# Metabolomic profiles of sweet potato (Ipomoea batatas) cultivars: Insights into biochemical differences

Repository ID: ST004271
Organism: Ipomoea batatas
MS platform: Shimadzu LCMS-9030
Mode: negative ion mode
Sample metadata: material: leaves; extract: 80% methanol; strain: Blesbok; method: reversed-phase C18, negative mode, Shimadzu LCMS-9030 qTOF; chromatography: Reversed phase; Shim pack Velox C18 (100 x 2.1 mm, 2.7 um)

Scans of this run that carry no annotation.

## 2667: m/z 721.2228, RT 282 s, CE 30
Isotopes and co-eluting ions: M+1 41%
565.2457; 14% | 609.2311; 39% | 643.2281; 16% | 721.2220; 100%

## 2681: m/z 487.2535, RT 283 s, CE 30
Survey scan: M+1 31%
429.4512; 100%

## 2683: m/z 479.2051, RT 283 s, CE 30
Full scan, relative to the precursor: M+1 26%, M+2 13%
152.9962; 7% | 249.1866; 5% | 267.1971; 100% | 293.1756; 38% | 311.1887; 9%

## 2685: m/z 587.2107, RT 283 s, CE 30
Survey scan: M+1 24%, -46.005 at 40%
161.0239; 79% | 179.0316; 16% | 519.2249; 100%

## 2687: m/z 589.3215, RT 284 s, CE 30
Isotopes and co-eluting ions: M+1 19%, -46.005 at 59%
483.2917; 100%

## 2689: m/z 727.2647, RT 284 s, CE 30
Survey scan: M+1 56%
285.1265; 30% | 547.2318; 19% | 565.2475; 17% | 607.2565; 100% | 651.2476; 79%

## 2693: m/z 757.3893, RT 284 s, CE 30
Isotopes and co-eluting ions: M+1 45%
168.6972; 2% | 551.3038; 7% | 739.3792; 5% | 757.3871; 100%

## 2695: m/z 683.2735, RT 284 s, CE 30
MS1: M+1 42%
607.2599; 79% | 651.2503; 100%

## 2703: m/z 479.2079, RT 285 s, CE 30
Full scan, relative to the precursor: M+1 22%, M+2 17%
249.1842; 8% | 267.1974; 100% | 275.1644; 7% | 293.1766; 43% | 311.1863; 25%

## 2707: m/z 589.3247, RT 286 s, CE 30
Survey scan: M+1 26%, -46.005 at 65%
161.0430; 45% | 289.1842; 46% | 483.3006; 100% | 501.3103; 71%

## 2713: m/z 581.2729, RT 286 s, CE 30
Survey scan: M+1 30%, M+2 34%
206.0816; 100% | 274.9015; 46%

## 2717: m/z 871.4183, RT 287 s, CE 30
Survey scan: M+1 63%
697.3657; 31% | 871.4231; 100%

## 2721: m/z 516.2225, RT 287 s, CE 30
135.0446; 39% | 155.0341; 8% | 161.0239; 38% | 173.0462; 49% | 174.0511; 21% | 179.0344; 72% | 180.0390; 43% | 191.0553; 100% | 192.0594; 35% | 353.0893; 23% | 354.0964; 30% | 389.2533; 19%

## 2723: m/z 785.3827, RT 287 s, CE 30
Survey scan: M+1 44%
359.1679; 7% | 431.2657; 37% | 591.0511; 6% | 593.3203; 100% | 739.3738; 55%

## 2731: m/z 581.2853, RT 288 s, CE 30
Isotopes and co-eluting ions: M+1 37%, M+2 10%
147.0458; 12% | 155.0400; 8% | 164.0726; 55% | 206.0822; 100% | 356.1954; 12% | 372.2155; 13% | 374.1987; 51% | 519.2863; 12% | 563.2766; 20% | 581.2878; 100%

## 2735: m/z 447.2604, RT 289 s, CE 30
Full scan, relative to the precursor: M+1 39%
284.0301; 100%

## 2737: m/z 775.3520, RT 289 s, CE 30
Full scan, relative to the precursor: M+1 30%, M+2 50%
431.2649; 39% | 593.3194; 100% | 739.3788; 93% | 775.3528; 35%

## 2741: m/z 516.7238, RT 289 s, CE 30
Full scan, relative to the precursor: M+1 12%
173.0449; 100% | 174.0482; 44%

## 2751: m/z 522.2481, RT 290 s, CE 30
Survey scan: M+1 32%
249.1858; 36% | 293.1766; 100% | 325.2010; 73%

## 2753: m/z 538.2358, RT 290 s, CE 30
164.0740; 40% | 173.0445; 100% | 330.1675; 33% | 375.0681; 38% | 433.2859; 38%

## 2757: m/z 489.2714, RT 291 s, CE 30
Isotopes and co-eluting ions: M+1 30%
200.8907; 100%

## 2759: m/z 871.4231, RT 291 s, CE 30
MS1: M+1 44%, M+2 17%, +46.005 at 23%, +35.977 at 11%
697.3687; 41% | 871.4221; 100%

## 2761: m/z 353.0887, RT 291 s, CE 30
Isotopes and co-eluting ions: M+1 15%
191.0564; 100%

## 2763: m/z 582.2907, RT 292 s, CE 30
164.0738; 49% | 165.0751; 43% | 206.0802; 77% | 207.0849; 43% | 582.2888; 100%

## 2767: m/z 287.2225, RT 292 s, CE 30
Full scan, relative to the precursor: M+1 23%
285.2088; 52% | 287.2226; 100%

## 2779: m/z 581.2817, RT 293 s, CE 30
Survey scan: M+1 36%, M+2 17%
164.0710; 52% | 206.0817; 100% | 270.8703; 6% | 372.2203; 17% | 374.1969; 43% | 563.2731; 20% | 581.2885; 93%

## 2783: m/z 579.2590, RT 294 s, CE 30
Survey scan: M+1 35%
186.3500; 100% | 472.0872; 46%

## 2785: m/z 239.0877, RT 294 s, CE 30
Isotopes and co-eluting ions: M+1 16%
109.0641; 100%

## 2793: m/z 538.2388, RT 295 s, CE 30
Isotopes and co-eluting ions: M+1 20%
161.0251; 75% | 173.0466; 100% | 342.8561; 15% | 375.0674; 51% | 376.0716; 93%

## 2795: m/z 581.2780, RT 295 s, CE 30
164.0706; 37% | 206.0825; 100% | 372.2199; 31% | 374.1982; 43%

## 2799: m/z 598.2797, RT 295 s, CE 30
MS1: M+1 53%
254.0770; 100%

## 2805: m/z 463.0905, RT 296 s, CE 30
300.0270; 100%

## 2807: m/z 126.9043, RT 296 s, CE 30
126.9054; 100%

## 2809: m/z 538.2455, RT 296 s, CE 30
202.0212; 50% | 375.0731; 100% | 376.0716; 96%

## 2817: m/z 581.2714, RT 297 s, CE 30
206.0808; 100%

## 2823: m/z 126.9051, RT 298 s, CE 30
126.9053; 100%

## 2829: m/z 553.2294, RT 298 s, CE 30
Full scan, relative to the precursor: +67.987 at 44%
127.0008; 100%

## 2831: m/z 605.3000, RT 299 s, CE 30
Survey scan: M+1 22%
161.0245; 36% | 605.2987; 100%

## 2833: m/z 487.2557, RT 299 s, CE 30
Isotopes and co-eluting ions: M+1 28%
316.3919; 100%

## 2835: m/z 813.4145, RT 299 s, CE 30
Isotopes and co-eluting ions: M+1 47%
813.4164; 100%

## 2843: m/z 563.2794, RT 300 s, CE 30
161.0244; 100% | 164.0720; 79% | 563.2806; 71%

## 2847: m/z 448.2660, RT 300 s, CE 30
147.0465; 100%

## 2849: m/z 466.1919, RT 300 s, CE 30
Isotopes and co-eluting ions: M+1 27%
164.0704; 42% | 386.2343; 100%

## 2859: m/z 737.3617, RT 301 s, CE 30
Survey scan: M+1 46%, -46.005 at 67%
293.2116; 100% | 397.1342; 59% | 415.1442; 72%

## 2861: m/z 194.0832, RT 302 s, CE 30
134.0316; 100% | 194.0820; 45%

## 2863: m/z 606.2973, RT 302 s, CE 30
161.0234; 29% | 606.3023; 100%

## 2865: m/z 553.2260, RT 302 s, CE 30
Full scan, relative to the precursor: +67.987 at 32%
127.0021; 100%

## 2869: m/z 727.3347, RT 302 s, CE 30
193.0516; 100%

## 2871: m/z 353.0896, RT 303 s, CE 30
191.0558; 100%

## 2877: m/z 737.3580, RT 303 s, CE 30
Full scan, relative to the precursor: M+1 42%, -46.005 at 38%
235.0812; 15% | 275.1995; 16% | 293.2120; 100% | 397.1368; 38% | 415.1470; 38%

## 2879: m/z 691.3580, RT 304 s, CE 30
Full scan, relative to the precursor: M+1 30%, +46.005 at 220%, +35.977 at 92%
275.2019; 65% | 293.2137; 100%

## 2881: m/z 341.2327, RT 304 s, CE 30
225.1487; 100% | 323.7128; 35%

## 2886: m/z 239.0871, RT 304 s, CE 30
139.0812; 100%

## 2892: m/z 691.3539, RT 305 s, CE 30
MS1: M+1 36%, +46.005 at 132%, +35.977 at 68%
293.2130; 100% | 650.6958; 32%

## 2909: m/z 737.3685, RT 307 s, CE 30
293.2127; 100% | 397.1342; 45% | 415.1469; 34%

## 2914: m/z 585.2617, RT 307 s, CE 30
164.0739; 80% | 206.0841; 76% | 356.1809; 74% | 585.2621; 100%

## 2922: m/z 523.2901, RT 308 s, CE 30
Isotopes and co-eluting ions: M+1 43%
161.0247; 27% | 431.2419; 98% | 449.2565; 57% | 523.2946; 100%

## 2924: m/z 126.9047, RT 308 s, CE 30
126.9022; 100%

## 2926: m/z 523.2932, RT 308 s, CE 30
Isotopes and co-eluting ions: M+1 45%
161.0236; 85% | 431.2475; 100% | 449.2615; 35% | 523.2906; 69%

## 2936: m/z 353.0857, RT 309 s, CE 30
191.0557; 100%

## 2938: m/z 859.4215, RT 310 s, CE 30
859.4177; 100%

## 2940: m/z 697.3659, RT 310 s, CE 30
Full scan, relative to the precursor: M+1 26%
551.3093; 20% | 697.3664; 100%

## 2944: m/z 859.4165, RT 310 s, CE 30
174.1170; 6% | 859.4186; 100%

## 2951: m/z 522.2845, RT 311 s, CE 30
161.0242; 53% | 430.2310; 100% | 522.2785; 58%

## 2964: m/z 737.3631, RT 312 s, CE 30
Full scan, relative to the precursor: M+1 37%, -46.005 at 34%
293.2118; 100% | 397.1356; 54% | 415.1474; 46%

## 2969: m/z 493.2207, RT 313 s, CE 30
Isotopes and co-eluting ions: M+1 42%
249.1873; 43% | 281.2138; 27% | 293.1756; 100% | 325.2030; 36%

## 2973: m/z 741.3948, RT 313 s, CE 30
535.3098; 18% | 741.3912; 100%

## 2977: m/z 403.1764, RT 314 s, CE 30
117.0201; 100%

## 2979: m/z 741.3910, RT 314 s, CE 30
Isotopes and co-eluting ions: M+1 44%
741.3934; 100%

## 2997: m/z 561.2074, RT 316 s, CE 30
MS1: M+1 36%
161.0244; 18% | 249.1851; 14% | 293.1729; 78% | 325.2001; 100% | 493.2224; 21%

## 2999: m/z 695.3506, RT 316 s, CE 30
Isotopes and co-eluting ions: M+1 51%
243.1978; 100%

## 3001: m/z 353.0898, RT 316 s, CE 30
191.0561; 100%

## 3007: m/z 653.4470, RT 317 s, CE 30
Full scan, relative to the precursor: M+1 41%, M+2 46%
653.4372; 100%

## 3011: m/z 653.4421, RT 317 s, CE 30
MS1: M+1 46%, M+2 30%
609.5487; 40% | 653.4457; 100%
